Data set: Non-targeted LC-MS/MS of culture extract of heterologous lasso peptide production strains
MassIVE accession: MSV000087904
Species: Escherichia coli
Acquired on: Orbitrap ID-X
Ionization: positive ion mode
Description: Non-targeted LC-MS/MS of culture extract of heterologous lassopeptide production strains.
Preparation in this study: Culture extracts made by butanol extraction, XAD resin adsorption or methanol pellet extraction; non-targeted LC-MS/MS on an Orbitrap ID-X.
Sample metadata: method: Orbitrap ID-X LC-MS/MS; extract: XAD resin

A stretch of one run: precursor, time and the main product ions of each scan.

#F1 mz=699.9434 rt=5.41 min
strong (>30%): 116.999 136.041 165.069 224.909 226.906 262.883 275.004 277.001 396.911 413.914

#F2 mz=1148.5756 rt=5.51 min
strong (>30%): 891.478 1034.537 1049.559 1059.569 1131.554
medium (5-30%): 244.130 777.457 920.518 1033.553 1048.559

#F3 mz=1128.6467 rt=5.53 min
strong (>30%): 929.506 930.509 1128.644
medium (5-30%): 584.328 585.330 586.333 783.465 784.468 785.469 928.505

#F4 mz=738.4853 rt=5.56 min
strong (>30%): 89.061 133.088
medium (5-30%): 87.045 101.061 103.077 147.104 177.115
weak (<5%): 131.072 175.100 221.142

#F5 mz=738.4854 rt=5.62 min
strong (>30%): 89.061 133.088
medium (5-30%): 87.045 177.115
weak (<5%): 101.061 103.077 131.072 147.104 175.100 221.142

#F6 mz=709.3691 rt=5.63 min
strong (>30%): 89.061 103.040
medium (5-30%): 87.045 104.044 117.056 133.088 147.067 596.296
weak (<5%): 131.072 134.092

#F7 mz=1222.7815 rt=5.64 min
strong (>30%): 229.155 473.276 552.375
medium (5-30%): 183.149 211.144 324.229 342.239 693.394 694.397 695.398

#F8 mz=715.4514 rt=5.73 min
strong (>30%): 136.089 164.085 229.159 249.176 277.171 715.460
medium (5-30%): 183.153 234.128 439.301 487.312

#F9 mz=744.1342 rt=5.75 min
strong (>30%): 238.076 239.079 486.077 504.088
medium (5-30%): 137.026 356.029 357.032 403.039 462.076 522.099

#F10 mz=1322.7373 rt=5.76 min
strong (>30%): 583.324 827.429 1322.730
medium (5-30%): 298.176 342.181 397.245 427.272 455.266 496.313 1078.628

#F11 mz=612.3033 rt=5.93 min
strong (>30%): 255.114 283.109
medium (5-30%): 227.119 380.163
weak (<5%): 130.066 171.150 183.150 199.145 330.204 344.184

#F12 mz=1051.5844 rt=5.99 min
strong (>30%): 455.265 583.323 827.427
medium (5-30%): 120.081 197.165 245.129 342.181 427.271 472.292 807.474

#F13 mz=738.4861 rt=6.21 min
strong (>30%): 89.061 133.088
medium (5-30%): 87.045 101.061 177.115
weak (<5%): 103.077 131.072 147.104 175.100 191.131

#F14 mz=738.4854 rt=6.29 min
strong (>30%): 89.061 133.088
medium (5-30%): 87.045 101.061 177.115
weak (<5%): 103.077 131.072 147.104 191.132 385.132

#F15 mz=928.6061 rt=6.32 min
strong (>30%): 133.087
medium (5-30%): 101.060 131.071 134.090 147.103 177.114 178.117 221.141
weak (<5%): 129.092 175.098

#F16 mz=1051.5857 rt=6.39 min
strong (>30%): 342.181 455.266 583.324 827.429
medium (5-30%): 120.080 197.164 217.133 427.271 472.292 807.475

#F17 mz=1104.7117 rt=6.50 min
strong (>30%): 133.086 255.113 256.116 283.108
medium (5-30%): 177.112 227.118 229.155 284.112 991.045 1104.705

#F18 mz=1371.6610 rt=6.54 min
strong (>30%): 843.404 844.407
medium (5-30%): 771.419 772.422
weak (<5%): 603.329 800.418

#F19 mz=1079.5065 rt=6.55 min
strong (>30%): 551.246
medium (5-30%): 251.137 420.153 438.164 533.236
weak (<5%): 305.090 323.100 505.241

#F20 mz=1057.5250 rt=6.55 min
strong (>30%): 227.119 255.114 283.109
medium (5-30%): 229.155 380.163
weak (<5%): 130.066 511.258

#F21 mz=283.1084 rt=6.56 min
strong (>30%): 70.065 130.066 227.120
weak (<5%): 57.070 89.060 122.072 123.080 158.061 255.115 283.109

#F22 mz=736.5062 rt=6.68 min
strong (>30%): 89.061 133.088
medium (5-30%): 87.045 101.061 103.077 147.104 177.115
weak (<5%): 90.064 131.072 221.142

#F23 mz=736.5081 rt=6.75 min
strong (>30%): 89.061 133.088
medium (5-30%): 87.045 101.061 103.077 147.104 177.115 191.131
weak (<5%): 129.093 205.147

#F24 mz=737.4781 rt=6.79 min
strong (>30%): 89.061 133.088
medium (5-30%): 87.045 90.064 101.061 103.077 134.092 147.104 177.115
weak (<5%): 191.131

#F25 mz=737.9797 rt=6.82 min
strong (>30%): 89.061 133.088
medium (5-30%): 87.045 90.064 101.061 103.077 134.092 147.104 177.115
weak (<5%): 131.072

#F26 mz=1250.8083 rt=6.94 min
strong (>30%): 133.087
medium (5-30%): 129.092 131.071 147.103 175.099 177.114 191.129 221.141 1250.812
weak (<5%): 117.091

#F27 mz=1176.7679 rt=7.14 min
strong (>30%): 133.087
medium (5-30%): 129.092 131.071 147.103 175.098 177.114 191.129 221.141 235.156 1176.776

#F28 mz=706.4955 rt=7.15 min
strong (>30%): 89.061 101.061 103.077 133.088
medium (5-30%): 83.050 87.045 147.104 161.120 177.115 205.147

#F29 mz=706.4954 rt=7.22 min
strong (>30%): 89.062 103.078 133.089 147.105
medium (5-30%): 87.046 89.055 101.062 177.117 191.132 205.149

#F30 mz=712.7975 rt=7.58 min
strong (>30%): 87.045 89.061 133.088
medium (5-30%): 101.061 102.069 117.093 124.083 131.072 177.115
weak (<5%): 129.093

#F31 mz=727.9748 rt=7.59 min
strong (>30%): 89.061 133.088
medium (5-30%): 87.045 101.061 102.069 177.115
weak (<5%): 117.093 129.093 131.072 147.104

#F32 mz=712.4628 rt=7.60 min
strong (>30%): 87.045 89.061 133.088
medium (5-30%): 101.061 102.069 117.093 124.082 177.115
weak (<5%): 131.072 221.142

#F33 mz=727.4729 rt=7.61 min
strong (>30%): 87.045 89.061 133.088
medium (5-30%): 101.061 102.069 177.115
weak (<5%): 117.093 124.083 129.093 131.072

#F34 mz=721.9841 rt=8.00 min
strong (>30%): 87.045 89.061 133.088
medium (5-30%): 101.061 102.069 117.093 124.083 129.093 177.115
weak (<5%): 147.104

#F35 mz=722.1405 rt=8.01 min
strong (>30%): 87.046 89.062 133.089
medium (5-30%): 87.039 89.055 101.062 102.070 129.094 133.076 177.116

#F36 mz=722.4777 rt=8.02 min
strong (>30%): 87.045 89.061 133.088
medium (5-30%): 90.064 101.061 102.069 124.083 129.093 134.091 177.115

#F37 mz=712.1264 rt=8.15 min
strong (>30%): 87.045 89.061 133.088
medium (5-30%): 90.064 101.061 102.069 103.040 117.093 129.093 177.115

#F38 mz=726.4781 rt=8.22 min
strong (>30%): 87.045 89.061 133.088
medium (5-30%): 85.066 101.061 102.069 117.093 124.083 129.093 177.115

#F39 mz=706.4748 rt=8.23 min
strong (>30%): 87.045 89.061 133.088
medium (5-30%): 101.061 102.069 103.077 129.093 147.104 177.115 191.131

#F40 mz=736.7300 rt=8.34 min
strong (>30%): 87.045 89.061 133.088
medium (5-30%): 101.061 102.069 117.093 124.083 177.115
weak (<5%): 90.064 103.040

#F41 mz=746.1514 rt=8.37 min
strong (>30%): 87.045 89.061 133.088
medium (5-30%): 85.066 101.061 102.069 103.041 117.093 129.093 177.115

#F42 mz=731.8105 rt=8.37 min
strong (>30%): 87.045 89.061 133.088
medium (5-30%): 85.066 90.064 101.061 102.069 117.093 129.093 177.115

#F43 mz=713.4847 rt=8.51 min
strong (>30%): 87.045 89.061 133.088
medium (5-30%): 87.064 101.061 102.069 103.077 129.093 147.104 177.115

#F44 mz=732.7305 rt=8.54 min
strong (>30%): 87.045 89.061 133.088
medium (5-30%): 85.066 101.061 102.069 117.093 124.083 129.093 177.115

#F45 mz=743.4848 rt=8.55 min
strong (>30%): 87.045 89.061 133.088
medium (5-30%): 101.061 102.069 117.093 124.083 129.093 131.072 177.115

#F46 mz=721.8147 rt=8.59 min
strong (>30%): 87.045 89.061 133.088
medium (5-30%): 85.066 101.061 102.069 124.083 129.093 147.104 177.115

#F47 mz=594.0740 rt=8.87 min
strong (>30%): 87.045 89.060 133.087
medium (5-30%): 80.055 85.065 87.063 101.060 102.068 147.103 177.114

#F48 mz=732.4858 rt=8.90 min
strong (>30%): 87.045 89.061 133.088
medium (5-30%): 85.066 101.061 102.069 103.077 129.093 147.104 177.115

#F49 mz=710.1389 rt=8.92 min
strong (>30%): 87.046 89.062 133.089
medium (5-30%): 89.055 101.062 102.070 129.094 133.076 147.105 177.116

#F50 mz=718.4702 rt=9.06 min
strong (>30%): 87.045 89.061 133.088
medium (5-30%): 85.066 101.061 102.069 103.077 129.093 147.104 177.115

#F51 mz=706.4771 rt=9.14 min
strong (>30%): 87.045 89.061 133.088
medium (5-30%): 101.061 102.069 103.077 129.093 147.104 177.115 191.131

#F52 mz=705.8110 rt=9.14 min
strong (>30%): 87.045 89.061 133.088
medium (5-30%): 85.066 101.061 102.069 103.077 129.093 147.104 177.115

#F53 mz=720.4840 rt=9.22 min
strong (>30%): 87.046 89.062 133.089
medium (5-30%): 89.055 101.062 103.078 129.094 133.076 147.105 177.116

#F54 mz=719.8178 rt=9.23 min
strong (>30%): 87.045 89.061 133.088
medium (5-30%): 85.066 101.061 103.077 129.093 147.104 177.115 191.131

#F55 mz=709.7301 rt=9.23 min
strong (>30%): 87.045 89.061 133.088
medium (5-30%): 85.066 101.061 103.077 129.093 147.104 177.115 191.131

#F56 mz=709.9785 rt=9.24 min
strong (>30%): 87.045 89.061 133.088
medium (5-30%): 85.066 101.061 103.077 129.093 147.104 177.115 191.131

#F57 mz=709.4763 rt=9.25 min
strong (>30%): 87.045 89.061 133.088
medium (5-30%): 85.066 101.061 103.077 129.093 147.104 177.115 191.131

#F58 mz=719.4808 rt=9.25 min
strong (>30%): 87.045 89.061 133.088
medium (5-30%): 85.066 101.061 103.077 129.093 147.104 177.115 191.131

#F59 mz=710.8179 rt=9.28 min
strong (>30%): 87.045 89.061 133.088
medium (5-30%): 101.061 102.069 103.077 129.093 147.104 177.115 191.131

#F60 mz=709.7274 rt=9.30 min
strong (>30%): 87.045 89.061 133.088
medium (5-30%): 85.066 101.061 102.069 103.077 129.093 147.104 177.115

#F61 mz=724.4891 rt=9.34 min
strong (>30%): 87.045 89.061 133.088
medium (5-30%): 85.066 101.061 103.077 129.093 147.104 177.116 191.131

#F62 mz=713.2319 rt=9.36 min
strong (>30%): 87.045 89.061 133.088
medium (5-30%): 85.066 101.061 103.077 129.093 147.104 177.115 191.131

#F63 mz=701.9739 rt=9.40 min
strong (>30%): 87.045 89.061 133.088
medium (5-30%): 85.066 101.061 103.077 129.093 147.104 177.115 191.131

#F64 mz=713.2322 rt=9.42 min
strong (>30%): 87.045 89.061 133.088
medium (5-30%): 85.066 101.061 102.069 103.077 129.093 147.104 177.115

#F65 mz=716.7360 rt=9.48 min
strong (>30%): 87.045 89.061 133.088
medium (5-30%): 85.066 101.061 103.077 129.093 147.104 177.115 191.131

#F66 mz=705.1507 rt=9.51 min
strong (>30%): 87.045 89.061 133.088
medium (5-30%): 85.066 101.061 103.077 129.093 147.104 177.115 191.131

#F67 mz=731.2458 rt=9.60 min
strong (>30%): 87.045 89.061 133.088
medium (5-30%): 101.061 102.069 103.077 129.093 147.104 177.115 191.131

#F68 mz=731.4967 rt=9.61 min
strong (>30%): 87.045 89.061 133.088
medium (5-30%): 101.061 103.077 117.093 129.093 147.104 177.115 191.131

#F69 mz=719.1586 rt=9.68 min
strong (>30%): 87.045 89.061 133.088
medium (5-30%): 85.066 101.061 103.077 129.093 147.104 177.115 191.131

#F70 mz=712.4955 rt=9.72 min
strong (>30%): 87.045 89.061 133.088 177.115 332.337 333.341 334.344
medium (5-30%): 102.069 221.142 335.347

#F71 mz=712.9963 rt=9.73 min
strong (>30%): 89.061 133.088 332.338 333.341 334.344
medium (5-30%): 87.045 91.056 177.115 221.143 335.348

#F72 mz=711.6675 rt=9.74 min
strong (>30%): 332.332 333.335 334.338
medium (5-30%): 91.054 240.269 241.273
weak (<5%): 89.060 92.058

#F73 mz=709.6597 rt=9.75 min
strong (>30%): 332.338 333.341
medium (5-30%): 87.045 89.061 91.056 133.088 240.273
weak (<5%): 101.061 332.290 333.293

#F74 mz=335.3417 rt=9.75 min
strong (>30%): 91.054 92.058 93.061 335.342
medium (5-30%): 59.069 241.273 242.276 243.279
weak (<5%): 60.072 94.064

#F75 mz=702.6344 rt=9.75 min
strong (>30%): 89.061 332.338 333.341
medium (5-30%): 87.045 91.056 133.088 177.115 240.273 334.345
weak (<5%): 101.061

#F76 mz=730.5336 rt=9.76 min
strong (>30%): 89.061 97.066 115.077
medium (5-30%): 87.045 87.082 101.061 117.093 133.088 175.136 177.115

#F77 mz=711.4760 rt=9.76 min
strong (>30%): 87.045 89.061 133.088
medium (5-30%): 101.061 103.077 129.093 147.104 176.131 177.115 220.158

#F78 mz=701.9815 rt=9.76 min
strong (>30%): 87.045 89.061 133.088
medium (5-30%): 101.061 103.077 129.093 147.104 177.115 191.131 332.338

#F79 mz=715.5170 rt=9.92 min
strong (>30%): 87.045 89.061 117.093 133.088
medium (5-30%): 101.061 132.104 176.131 177.115 220.158 264.186

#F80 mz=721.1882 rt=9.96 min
strong (>30%): 87.045 89.061 133.088 176.131 220.158
medium (5-30%): 85.102 117.093 132.104 177.115 264.186

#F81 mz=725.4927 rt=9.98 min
strong (>30%): 87.045 89.061 133.088 177.115
medium (5-30%): 102.069 117.093 132.104 176.131 220.159 264.185

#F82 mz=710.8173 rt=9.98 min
strong (>30%): 87.045 89.061 133.088 177.115
medium (5-30%): 102.069 132.104 176.131 199.129 220.159 221.142

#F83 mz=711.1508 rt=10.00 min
strong (>30%): 85.102 87.045 89.061 132.104 133.088 176.131 177.115 220.159 264.186
medium (5-30%): 117.093

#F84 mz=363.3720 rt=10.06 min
strong (>30%): 91.054 92.057 93.061 270.307 363.372
medium (5-30%): 269.303 271.310
weak (<5%): 89.060 94.064 109.101

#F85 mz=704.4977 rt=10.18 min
strong (>30%): 89.061 133.088 177.115 563.515
medium (5-30%): 87.045 95.087 102.069 117.093 199.129 221.142

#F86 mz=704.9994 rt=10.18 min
strong (>30%): 89.061 133.088 563.515
medium (5-30%): 87.045 102.069 103.040 117.093 177.115 199.129 564.519

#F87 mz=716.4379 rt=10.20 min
strong (>30%): 89.062 105.072 133.089 147.084 225.133
medium (5-30%): 87.046 105.063 121.067 149.100 177.116

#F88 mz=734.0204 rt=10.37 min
strong (>30%): 89.061 133.088 177.115
medium (5-30%): 87.045 102.069 117.093 124.083 155.102 199.129 221.143

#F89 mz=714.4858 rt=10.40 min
strong (>30%): 89.061 133.088
medium (5-30%): 87.045 117.093 144.079 166.093 177.115 188.106 221.142 283.181

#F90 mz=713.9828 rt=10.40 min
strong (>30%): 89.061 133.088
medium (5-30%): 87.045 117.093 144.079 166.093 177.115 188.106 221.143 283.181

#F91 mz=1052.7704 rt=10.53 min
strong (>30%): 147.103 205.145
medium (5-30%): 101.060 115.076 117.092 129.092 175.134 233.178 263.188 1052.778

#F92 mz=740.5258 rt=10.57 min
strong (>30%): 89.061 133.088 177.115
medium (5-30%): 87.045 102.069 117.093 124.083 155.102 221.143 353.224

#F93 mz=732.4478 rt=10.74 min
strong (>30%): 89.061 105.072 133.088
medium (5-30%): 87.045 121.067 177.115 225.132 507.305 547.344 591.548

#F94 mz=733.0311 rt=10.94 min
strong (>30%): 89.061 133.088
medium (5-30%): 87.045 101.061 103.077 117.093 147.104 173.157 177.115 591.547

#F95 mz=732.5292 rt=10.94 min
strong (>30%): 89.061 133.088
medium (5-30%): 87.045 101.061 103.077 117.093 173.157 177.115 547.344 591.547

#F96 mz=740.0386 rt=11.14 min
strong (>30%): 89.061 133.088
medium (5-30%): 87.045 101.061 103.077 115.114 117.093 147.104 173.157 177.115

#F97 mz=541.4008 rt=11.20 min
strong (>30%): 101.059
medium (5-30%): 89.059 133.086 327.202 328.205
weak (<5%): 90.063 102.063 117.091 134.089 233.175

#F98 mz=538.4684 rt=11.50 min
strong (>30%): 281.297 282.281 283.284 299.308 300.311
medium (5-30%): 282.305
weak (<5%): 89.060 254.249 255.253 311.316

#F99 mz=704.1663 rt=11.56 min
strong (>30%): 89.061 133.088 177.115
medium (5-30%): 87.045 90.064 102.069 117.093 155.102 199.129 221.142

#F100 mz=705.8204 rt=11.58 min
strong (>30%): 89.061 133.088
medium (5-30%): 87.045 117.093 144.079 166.092 177.115 188.106 210.120 283.181
